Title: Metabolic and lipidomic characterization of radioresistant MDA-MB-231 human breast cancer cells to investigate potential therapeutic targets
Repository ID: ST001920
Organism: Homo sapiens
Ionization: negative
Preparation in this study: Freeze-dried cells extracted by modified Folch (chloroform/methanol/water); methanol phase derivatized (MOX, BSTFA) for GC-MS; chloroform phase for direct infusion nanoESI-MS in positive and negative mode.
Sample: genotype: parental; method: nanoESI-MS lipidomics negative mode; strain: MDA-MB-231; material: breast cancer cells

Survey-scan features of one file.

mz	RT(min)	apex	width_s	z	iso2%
1041.3	0.11	2.7e3	2	-	-
647.0	0.11	2.7e3	3	-	-
863.7	0.11	6.2e3	4	1	-
808.3	0.11	5.7e3	6	-	-
834.4	0.11	4.0e3	4	-	-
777.6	0.11	3.4e3	5	-	-
889.6	0.11	3.2e3	3	-	-
576.3	0.11	3.0e3	3	-	-
865.5	0.11	2.9e3	3	-	-
884.6	0.11	2.7e3	3	-	-
1014.7	0.11	2.7e3	6	-	-
1070.1	0.11	2.7e3	1	1	-
598.9	0.11	2.5e3	3	-	-
605.0	0.11	2.4e3	3	-	-
610.9	0.11	5.3e3	1	-	-
607.1	0.11	4.6e3	7	-	-
550.2	0.11	4.2e3	5	-	-
812.4	0.11	3.5e3	9	-	-
818.5	0.11	3.5e3	5	-	-
617.9	0.11	2.9e3	7	-	-
774.7	0.11	2.5e3	1	-	-
1011.8	0.11	2.2e3	5	-	-
582.4	0.11	5.7e3	4	-	-
612.2	0.11	4.7e3	13	-	-
598.2	0.11	3.2e3	5	-	-
816.5	0.11	2.3e3	7	-	-
578.3	0.12	5.6e3	1	-	-
783.8	0.12	3.5e3	4	-	-
606.5	0.12	3.1e3	1	-	-
790.1	0.12	2.9e3	2	-	-
1040.9	0.12	2.9e3	4	1	-
757.3	0.12	2.3e3	3	-	-
791.5	0.12	2.2e3	4	-	-
588.0	0.12	5.3e3	12	-	-
621.0	0.12	2.4e3	4	-	-
748.6	0.12	5.6e3	4	-	-
758.3	0.12	4.1e3	2	-	-
886.9	0.12	4.1e3	1	-	-
533.5	0.12	2.7e3	4	-	-
593.3	0.12	3.0e3	3	-	-
1036.7	0.12	2.4e3	2	-	-
597.9	0.12	2.2e3	2	-	-
539.2	0.12	5.6e3	4	-	-
569.3	0.12	3.2e3	3	1	-
620.1	0.12	2.3e3	2	-	-
1065.8	0.12	2.2e3	1	-	-
592.3	0.13	4.3e3	7	-	-
583.4	0.13	4.2e3	1	-	-
552.2	0.13	3.6e3	5	-	-
834.5	0.13	3.4e3	3	-	-
593.2	0.13	3.3e3	6	-	-
555.1	0.13	2.3e3	6	-	-
802.5	0.13	2.3e3	5	-	-
859.6	0.13	2.2e3	4	-	-
863.6	0.13	6.1e3	5	1	-
766.6	0.13	2.7e3	4	1	-
595.2	0.13	5.8e3	8	-	-
617.0	0.13	3.5e3	10	-	-
551.1	0.13	3.3e3	4	-	-
819.5	0.13	3.0e3	6	-	-
762.3	0.13	2.7e3	1	-	-
1066.7	0.13	2.7e3	6	-	-
1037.7	0.13	2.5e3	7	-	-
792.5	0.13	2.4e3	8	-	-
614.6	0.13	2.3e3	2	-	-
596.3	0.14	6.0e3	2	-	-
615.1	0.14	3.0e3	12	-	-
750.6	0.14	2.9e3	6	1	-
889.6	0.14	2.8e3	4	-	-
549.2	0.14	2.8e3	9	-	-
1039.5	0.14	2.8e3	5	-	-
641.3	0.14	2.2e3	2	-	-
844.4	0.14	2.2e3	5	-	-
1040.5	0.14	3.8e3	5	-	-
820.5	0.14	2.5e3	5	-	-
509.9	0.14	3.7e3	2	-	-
837.6	0.14	2.8e3	5	1	-
865.5	0.14	2.5e3	3	-	-
844.7	0.14	2.4e3	1	-	-
886.6	0.14	6.2e3	7	-	-
608.1	0.14	5.6e3	6	-	-
812.1	0.14	2.4e3	4	-	-
635.5	0.14	2.4e3	2	-	-
1060.4	0.14	2.2e3	8	-	-
757.9	0.14	4.9e3	7	-	-
632.3	0.14	3.5e3	6	-	-
607.6	0.14	3.3e3	3	-	-
757.5	0.14	2.6e3	2	-	-
1064.7	0.14	2.3e3	2	-	-
1015.5	0.14	2.3e3	6	-	-
596.1	0.15	5.4e3	3	-	-
809.2	0.15	3.7e3	2	-	-
722.6	0.15	2.9e3	3	-	-
820.5	0.15	2.4e3	13	-	-
1038.3	0.15	2.4e3	5	-	-
533.6	0.15	2.2e3	3	-	-
566.9	0.15	5.5e3	5	-	-
550.2	0.15	4.1e3	3	-	-
606.7	0.15	3.8e3	2	-	-
631.2	0.15	2.7e3	1	-	-
889.8	0.15	2.6e3	1	1	-
621.8	0.15	2.4e3	2	-	-
626.4	0.15	2.3e3	3	-	-
568.2	0.15	6.0e3	7	1	-
582.4	0.15	5.2e3	7	-	-
511.3	0.15	4.9e3	3	-	-
556.9	0.15	4.6e3	13	-	-
559.7	0.15	4.3e3	5	-	-
625.1	0.15	2.4e3	8	-	-
601.1	0.15	2.2e3	10	-	-
538.7	0.15	5.1e3	2	-	-
838.5	0.15	2.3e3	10	1	-
761.6	0.15	5.1e3	3	-	-
748.6	0.15	4.8e3	4	1	-
776.6	0.15	3.5e3	3	-	-
775.6	0.15	3.3e3	6	-	-
591.5	0.15	3.2e3	7	-	-
1038.7	0.15	3.0e3	11	-	-
806.3	0.15	2.8e3	5	-	-
577.4	0.15	2.6e3	4	-	-
557.5	0.15	2.4e3	2	-	-
1062.3	0.15	2.2e3	7	-	-
718.6	0.16	4.2e3	7	-	-
595.9	0.16	4.0e3	1	-	-
1013.7	0.16	2.4e3	8	-	-
716.7	0.16	2.2e3	3	-	-
538.1	0.16	6.0e3	2	-	-
508.7	0.16	4.2e3	5	-	-
818.5	0.16	4.1e3	2	-	-
576.0	0.16	3.3e3	5	-	-
778.5	0.16	2.9e3	5	-	-
549.7	0.16	2.9e3	5	-	-
1036.6	0.16	2.4e3	1	-	-
595.2	0.16	6.0e3	10	-	-
761.3	0.16	5.8e3	14	-	-
612.6	0.16	4.1e3	3	-	-
719.5	0.16	3.4e3	2	-	-
806.4	0.16	3.3e3	8	-	-
600.0	0.16	3.0e3	8	-	-
746.6	0.16	3.0e3	6	-	-
774.5	0.16	2.8e3	3	-	-
774.4	0.16	2.8e3	6	-	-
610.2	0.16	6.0e3	11	-	-
861.6	0.16	4.3e3	8	-	-
590.0	0.16	4.3e3	7	-	-
784.2	0.16	3.9e3	7	-	-
551.2	0.16	3.5e3	3	-	-
1040.4	0.16	3.4e3	7	-	-
580.5	0.16	3.1e3	1	-	-
623.6	0.16	2.4e3	6	-	-
747.0	0.16	2.3e3	1	-	-
790.5	0.17	4.5e3	8	-	-
776.5	0.17	3.4e3	4	1	-
633.2	0.17	2.8e3	2	-	-
1042.6	0.17	2.3e3	6	1	-
649.1	0.17	2.3e3	3	1	-
835.1	0.17	2.6e3	2	-	-
1067.9	0.17	2.5e3	9	-	-
831.2	0.17	2.5e3	1	-	-
811.6	0.17	2.2e3	6	-	-
835.8	0.17	4.7e3	1	-	-
818.5	0.17	4.6e3	4	-	-
792.5	0.17	2.9e3	3	-	-
512.2	0.17	2.8e3	6	-	-
883.7	0.17	2.8e3	5	-	-
864.5	0.17	2.8e3	2	-	-
783.4	0.17	2.4e3	4	-	-
622.4	0.17	2.2e3	4	-	-
577.9	0.17	4.5e3	1	-	-
606.6	0.17	4.2e3	2	-	-
581.5	0.17	2.6e3	2	-	-
913.7	0.17	2.6e3	4	-	-
507.3	0.17	2.3e3	5	-	-
821.6	0.17	2.7e3	6	-	-
1014.5	0.17	2.4e3	6	-	-
745.6	0.17	2.2e3	4	-	-
615.9	0.18	5.1e3	1	-	-
834.4	0.18	3.8e3	8	-	-
887.2	0.18	3.2e3	2	-	-
1066.7	0.18	3.1e3	8	-	-
791.4	0.18	2.6e3	7	-	-
749.5	0.18	2.5e3	7	-	-
552.4	0.18	2.4e3	1	-	-
619.8	0.18	2.2e3	3	-	-
888.7	0.18	4.0e3	3	1	-
510.2	0.18	3.5e3	20	-	-
550.2	0.18	3.4e3	4	-	-
639.6	0.18	2.7e3	3	-	-
1064.1	0.18	2.2e3	1	-	-
606.9	0.18	4.7e3	9	-	-
612.7	0.18	4.5e3	2	-	-
626.2	0.18	3.1e3	10	-	-
1012.6	0.18	2.5e3	11	-	-
533.6	0.18	2.4e3	2	-	-
558.2	0.18	4.4e3	3	-	-
818.4	0.18	4.1e3	2	-	-
540.1	0.18	3.9e3	5	-	-
594.8	0.18	3.5e3	2	-	-
618.1	0.18	3.2e3	7	-	-
622.1	0.18	2.5e3	10	-	-
845.5	0.18	2.3e3	9	-	-
861.8	0.18	3.9e3	2	-	-
552.2	0.18	3.4e3	6	1	-
539.6	0.18	3.3e3	1	-	-
1039.7	0.18	2.7e3	4	-	-
537.9	0.19	5.9e3	11	-	-
808.0	0.19	5.6e3	8	-	-
616.0	0.19	5.5e3	9	-	-
616.2	0.19	5.2e3	3	-	-
549.6	0.19	2.9e3	6	-	-
632.0	0.19	2.6e3	5	-	-
733.6	0.19	2.4e3	2	-	-
722.6	0.19	2.4e3	4	-	-
836.1	0.19	2.4e3	1	-	-
558.7	0.19	5.8e3	2	-	-
567.3	0.19	4.1e3	1	-	-
532.9	0.19	3.0e3	5	-	-
598.5	0.19	2.5e3	2	-	-
1064.6	0.19	3.1e3	8	-	-
591.6	0.19	2.7e3	3	-	-
624.0	0.19	2.6e3	3	-	-
508.2	0.19	2.5e3	8	-	-
1088.3	0.19	2.5e3	5	1	-
578.1	0.19	4.9e3	3	-	-
540.4	0.19	2.7e3	2	-	-
619.3	0.19	2.6e3	9	1	-
833.5	0.20	4.2e3	10	-	-
1068.7	0.20	3.0e3	4	-	-
569.4	0.20	2.7e3	5	-	-
766.5	0.20	2.6e3	3	-	-
1064.8	0.20	2.6e3	4	-	-
614.6	0.20	2.2e3	1	-	-
510.9	0.20	5.9e3	2	1	-
581.2	0.20	3.6e3	12	-	-
762.2	0.20	3.4e3	10	-	-
746.6	0.20	2.7e3	5	-	-
816.5	0.20	2.5e3	7	1	-
548.1	0.20	2.4e3	4	-	-
844.4	0.20	2.4e3	8	-	-
886.6	0.20	5.9e3	4	-	-
808.8	0.20	4.2e3	8	-	-
507.1	0.20	4.1e3	2	-	-
597.1	0.20	4.0e3	11	-	-
719.6	0.20	3.1e3	6	1	-
617.8	0.20	2.9e3	3	-	-
550.6	0.20	2.5e3	2	-	-
623.1	0.20	2.4e3	6	-	-
911.6	0.20	2.2e3	4	-	-
609.6	0.20	5.1e3	4	-	-
592.1	0.20	4.9e3	3	-	-
596.8	0.20	2.8e3	8	-	-
635.1	0.20	2.8e3	4	-	-
582.4	0.21	5.9e3	7	-	-
595.1	0.21	5.5e3	14	-	-
567.8	0.21	4.2e3	2	-	-
606.7	0.21	3.6e3	4	-	-
864.8	0.21	3.1e3	1	1	-
837.5	0.21	3.1e3	6	-	-
832.4	0.21	2.6e3	6	-	-
615.5	0.21	2.4e3	1	-	-
588.1	0.21	4.9e3	4	-	-
744.6	0.21	2.3e3	6	-	-
637.1	0.21	2.2e3	4	-	-
583.9	0.21	6.3e3	5	-	-
590.3	0.21	3.7e3	5	-	-
618.2	0.21	3.7e3	6	-	-
576.0	0.21	3.4e3	2	-	-
889.6	0.21	3.3e3	7	-	-
810.4	0.21	3.2e3	6	-	-
633.1	0.21	3.1e3	5	-	-
804.5	0.21	3.1e3	7	1	-
556.1	0.21	2.9e3	3	-	-
748.6	0.21	5.1e3	6	-	-
863.3	0.21	4.3e3	1	-	-
805.5	0.21	3.7e3	7	-	-
567.4	0.21	3.5e3	2	-	-
600.0	0.21	3.1e3	7	-	-
630.8	0.21	3.0e3	12	1	-
621.1	0.21	2.9e3	7	-	-
538.9	0.21	5.0e3	2	-	-
776.5	0.21	3.4e3	4	-	-
581.7	0.21	2.6e3	3	-	-
642.1	0.21	2.5e3	9	-	-
872.5	0.21	2.3e3	5	-	-
722.7	0.21	2.3e3	2	-	-
580.2	0.22	4.2e3	5	-	-
784.1	0.22	4.0e3	10	-	-
509.9	0.22	3.4e3	5	-	-
762.3	0.22	3.3e3	9	1	-
533.2	0.22	3.1e3	6	-	-
617.2	0.22	3.0e3	7	-	-
640.0	0.22	2.7e3	10	-	-
746.4	0.22	2.2e3	2	-	-
612.1	0.22	4.9e3	10	-	-
539.5	0.22	4.3e3	1	-	-
550.2	0.22	3.8e3	6	-	-
1063.9	0.22	3.1e3	5	-	-
634.2	0.22	2.8e3	8	-	-
626.2	0.22	2.7e3	7	-	-
844.6	0.22	2.6e3	3	-	-
758.2	0.22	4.9e3	13	-	-
613.1	0.22	3.8e3	4	-	-
790.1	0.22	3.2e3	5	-	-
534.0	0.22	3.2e3	4	-	-
1067.5	0.22	2.8e3	4	-	-
789.5	0.22	5.5e3	7	-	-
759.5	0.22	5.0e3	4	-	-
534.1	0.22	4.8e3	6	-	-
748.8	0.22	3.7e3	2	-	-
582.0	0.22	4.2e3	4	-	-
533.1	0.22	4.0e3	3	-	-
593.2	0.22	3.8e3	9	-	-
722.5	0.22	2.6e3	4	1	-
1088.8	0.22	2.4e3	1	-	-
611.0	0.23	6.0e3	4	-	-
862.6	0.23	3.4e3	3	-	-
1040.6	0.23	3.3e3	12	1	-
1037.4	0.23	2.8e3	12	-	-
1039.6	0.23	2.7e3	2	-	-
792.5	0.23	2.5e3	7	-	-
599.9	0.23	3.3e3	7	-	-
816.5	0.23	2.9e3	4	-	-
640.3	0.23	2.6e3	2	-	-
1083.8	0.23	2.4e3	3	-	-
596.2	0.23	5.5e3	5	1	-
557.1	0.23	4.5e3	6	-	-
818.4	0.23	4.0e3	6	-	-
578.1	0.23	5.5e3	2	-	-
718.6	0.23	4.4e3	7	-	-
775.6	0.23	3.2e3	5	-	-
889.8	0.23	3.2e3	2	-	-
598.0	0.23	3.1e3	5	-	-
834.0	0.23	2.6e3	2	-	-
747.7	0.24	5.9e3	2	-	-
567.2	0.24	4.7e3	6	-	-
835.2	0.24	3.1e3	3	-	-
549.3	0.24	2.5e3	1	-	-
634.0	0.24	2.4e3	1	-	-
511.1	0.24	5.9e3	11	-	-
588.3	0.24	4.8e3	3	-	-
590.1	0.24	3.9e3	9	-	-
744.6	0.24	2.8e3	3	-	-
777.5	0.24	2.6e3	4	-	-
648.8	0.24	2.4e3	5	-	-
793.5	0.24	2.3e3	12	-	-
508.9	0.24	5.7e3	3	-	-
836.6	0.24	5.4e3	7	-	-
596.4	0.24	5.3e3	2	-	-
819.5	0.24	4.0e3	5	-	-
508.3	0.24	3.7e3	6	-	-
577.5	0.24	3.0e3	2	-	-
1014.5	0.24	2.5e3	9	-	-
773.7	0.24	2.3e3	8	1	-
558.6	0.24	5.8e3	1	-	-
567.5	0.24	3.5e3	1	-	-
593.2	0.24	3.3e3	8	-	-
579.2	0.24	2.9e3	9	-	-
859.6	0.24	2.4e3	7	-	-
558.1	0.24	4.2e3	2	-	-
588.8	0.24	4.1e3	11	-	-
888.8	0.24	3.2e3	2	-	-
831.4	0.24	3.0e3	3	-	-
783.3	0.24	2.7e3	7	-	-
719.6	0.24	2.6e3	6	-	-
639.2	0.24	2.2e3	6	-	-
556.8	0.25	4.2e3	1	-	-
790.5	0.25	4.0e3	6	1	-
812.4	0.25	3.4e3	11	-	-
615.4	0.25	3.2e3	6	-	-
642.0	0.25	2.7e3	8	-	-
1012.7	0.25	2.7e3	9	-	-
865.4	0.25	2.6e3	5	-	-
623.0	0.25	2.4e3	10	-	-
1068.5	0.25	2.3e3	12	-	-
771.7	0.25	2.2e3	3	-	-
886.6	0.25	5.9e3	6	-	-
567.0	0.25	4.9e3	9	-	-
552.1	0.25	3.1e3	7	1	-
577.2	0.25	3.1e3	14	-	-
775.4	0.25	2.9e3	1	-	-
749.6	0.25	2.7e3	13	-	-
759.7	0.25	4.3e3	1	-	-
1068.3	0.25	3.1e3	7	-	-
575.8	0.25	3.1e3	4	-	-
804.5	0.25	2.6e3	11	-	-
1064.7	0.25	2.3e3	4	-	-
538.6	0.25	5.0e3	4	-	-
559.8	0.25	4.8e3	8	-	-
864.6	0.25	3.7e3	7	-	-
775.6	0.25	3.6e3	2	-	-
883.6	0.25	3.1e3	13	-	-
617.1	0.25	3.1e3	5	-	-
632.9	0.25	2.8e3	2	-	-
512.3	0.25	2.7e3	2	-	-
607.0	0.25	4.6e3	7	-	-
833.1	0.25	3.7e3	5	-	-
540.2	0.25	3.5e3	2	-	-
746.6	0.25	2.9e3	4	-	-
640.0	0.25	2.8e3	8	-	-
560.1	0.26	5.0e3	20	-	-
